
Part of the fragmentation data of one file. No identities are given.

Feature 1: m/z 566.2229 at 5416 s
105.0333 (82), 124.0390 (40), 137.0593 (93), 145.0649 (67), 151.0383 (102), 159.0432 (45), 163.0752 (169), 164.0703 (377), 164.0789 (60), 165.0543 (999), 165.0626 (193), 165.0768 (58), 166.0577 (78), 167.0700 (130), 167.0776 (55), 173.0596 (73), 175.0753 (120), 180.1014 (232), 180.1103 (52)
